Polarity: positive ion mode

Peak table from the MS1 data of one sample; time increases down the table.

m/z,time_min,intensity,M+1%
169.982,11.08,1.1e1,-
479.306,11.09,4.6e1,-
580.299,11.09,2.0e1,-
141.004,11.09,1.5e1,-
114.017,11.10,5.1e0,-
165.990,11.11,1.2e1,-
185.986,11.11,9.1e0,-
111.522,11.13,2.9e1,-
506.253,11.13,7.6e0,-
130.968,11.14,2.4e1,-
335.161,11.15,1.1e1,-
142.990,11.15,9.9e0,-
185.993,11.16,1.0e1,-
201.010,11.17,2.0e1,-
412.216,11.17,1.5e1,-
636.187,11.17,9.1e0,-
171.151,11.17,6.1e0,-
117.962,11.17,5.3e0,-
527.250,11.18,1.5e1,-
112.521,11.18,1.4e1,-
137.966,11.18,8.1e0,-
241.895,11.19,1.6e1,-
158.010,11.19,9.5e0,-
113.970,11.20,4.6e1,-
141.000,11.20,1.4e1,-
353.273,11.20,4.2e1,-
637.173,11.20,8.1e0,-
633.196,11.22,1.5e1,-
139.992,11.23,3.7e1,-
140.956,11.23,7.1e0,-
167.985,11.23,5.1e0,-
111.987,11.24,1.2e1,-
1009.543,11.24,6.1e0,-
527.242,11.26,3.5e1,-
558.173,11.26,3.4e1,-
507.282,11.26,2.5e1,-
229.046,11.26,1.3e1,-
102.094,11.26,1.8e1,-
505.259,11.27,4.4e1,-
128.952,11.27,2.9e1,-
100.016,11.27,7.0e0,-
260.214,11.27,6.1e0,-
559.182,11.28,2.4e1,-
259.206,11.28,2.1e1,-
660.117,11.28,6.1e0,-
184.995,11.29,2.5e1,-
201.011,11.29,1.7e1,-
337.270,11.29,1.4e1,-
110.523,11.29,9.1e0,-
500.271,11.29,7.1e0,-
158.006,11.30,1.0e1,-
300.998,11.30,8.1e0,-
282.105,11.31,6.1e0,-
291.197,11.31,6.7e0,-
111.980,11.32,1.3e1,-
488.253,11.33,4.2e1,-
580.288,11.33,2.4e1,-
186.974,11.33,2.3e1,-
354.277,11.33,1.0e1,-
128.957,11.34,2.9e1,-
336.267,11.34,2.5e1,-
577.213,11.34,1.3e1,-
143.968,11.35,2.8e1,-
636.188,11.35,1.0e1,-
142.964,11.35,7.2e0,-
100.019,11.35,6.1e0,-
109.523,11.35,5.1e0,-
506.270,11.37,1.1e1,-
482.325,11.37,6.1e0,-
561.189,11.37,2.3e1,-
111.983,11.37,1.6e1,-
165.993,11.37,1.6e1,-
130.969,11.38,1.7e1,-
113.017,11.39,1.7e1,-
632.202,11.39,1.6e1,-
278.622,11.39,7.1e0,-
143.962,11.40,2.8e1,-
548.292,11.40,8.1e0,-
288.629,11.41,2.0e1,-
159.966,11.41,9.6e0,-
140.999,11.42,2.3e1,-
637.203,11.42,1.5e1,-
452.244,11.42,3.9e1,-
102.093,11.42,1.7e1,-
507.282,11.43,2.1e1,-
117.962,11.43,1.2e1,-
100.012,11.43,1.0e1,-
102.135,11.43,5.1e0,-
243.891,11.44,9.1e0,-
182.985,11.45,3.8e1,-
201.009,11.45,1.8e1,-
338.281,11.45,1.1e1,-
547.345,11.45,7.1e0,-
460.289,11.47,1.2e1,-
337.277,11.48,3.8e1,-
128.958,11.48,2.8e1,-
262.220,11.48,6.1e0,-
354.283,11.48,3.3e1,-
143.968,11.48,2.8e1,-
261.228,11.48,2.1e1,-
